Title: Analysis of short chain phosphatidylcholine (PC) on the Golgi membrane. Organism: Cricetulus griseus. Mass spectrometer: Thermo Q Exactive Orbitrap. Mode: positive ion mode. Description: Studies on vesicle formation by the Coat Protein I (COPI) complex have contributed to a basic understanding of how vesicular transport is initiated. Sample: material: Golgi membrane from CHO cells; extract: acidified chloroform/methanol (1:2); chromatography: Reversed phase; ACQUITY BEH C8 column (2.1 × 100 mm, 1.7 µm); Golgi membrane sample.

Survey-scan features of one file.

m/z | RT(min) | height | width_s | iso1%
325.3098 | 12.41 | 4.3e5 | 33 | -
538.4466 | 12.41 | 3.4e5 | 11 | 40
484.4358 | 12.44 | 2.0e6 | 16 | 30
495.8890 | 12.44 | 1.3e6 | 13 | 73
261.1479 | 12.44 | 6.8e5 | 11 | -
462.3212 | 12.46 | 1.5e6 | 10 | 28
441.2996 | 12.46 | 1.2e6 | 14 | 32
458.4202 | 12.46 | 5.8e5 | 17 | 35
626.4622 | 12.46 | 5.5e5 | 13 | -
599.3259 | 12.46 | 4.5e5 | 23 | -
381.2970 | 12.48 | 4.3e6 | 13 | 25
385.2370 | 12.48 | 7.0e5 | 10 | 24
457.2945 | 12.48 | 6.2e5 | 23 | 25
439.3393 | 12.48 | 5.7e5 | 20 | 22
329.1744 | 12.48 | 5.4e5 | 9 | -
351.3255 | 12.48 | 4.8e5 | 56 | -
407.3515 | 12.48 | 3.5e5 | 53 | -
460.3417 | 12.51 | 5.0e6 | 9 | 31
387.2525 | 12.51 | 2.7e6 | 10 | 27
443.3155 | 12.51 | 1.6e6 | 9 | -
309.2784 | 12.51 | 1.4e6 | 17 | -
284.2944 | 12.51 | 1.3e6 | 13 | 19
383.2212 | 12.51 | 8.1e5 | 16 | -
605.3158 | 12.51 | 5.9e5 | 10 | 39
488.3731 | 12.51 | 5.7e5 | 9 | -
355.2610 | 12.51 | 5.3e5 | 13 | 33
409.3672 | 12.51 | 4.4e5 | 17 | -
389.2318 | 12.51 | 4.4e5 | 9 | -
363.3253 | 12.51 | 4.1e5 | 21 | -
301.2107 | 12.51 | 3.8e5 | 9 | -
425.3047 | 12.51 | 3.6e5 | 17 | -
291.2678 | 12.51 | 3.5e5 | 23 | -
295.2992 | 12.51 | 3.5e5 | 24 | -
317.3047 | 12.53 | 2.9e6 | 17 | 21
427.2839 | 12.53 | 1.1e6 | 10 | 32
401.2319 | 12.53 | 8.2e5 | 9 | 32
491.2919 | 12.53 | 6.9e5 | 11 | 28
405.2971 | 12.53 | 5.9e5 | 14 | 27
421.3672 | 12.53 | 5.1e5 | 23 | 31
466.3742 | 12.53 | 4.8e5 | 10 | -
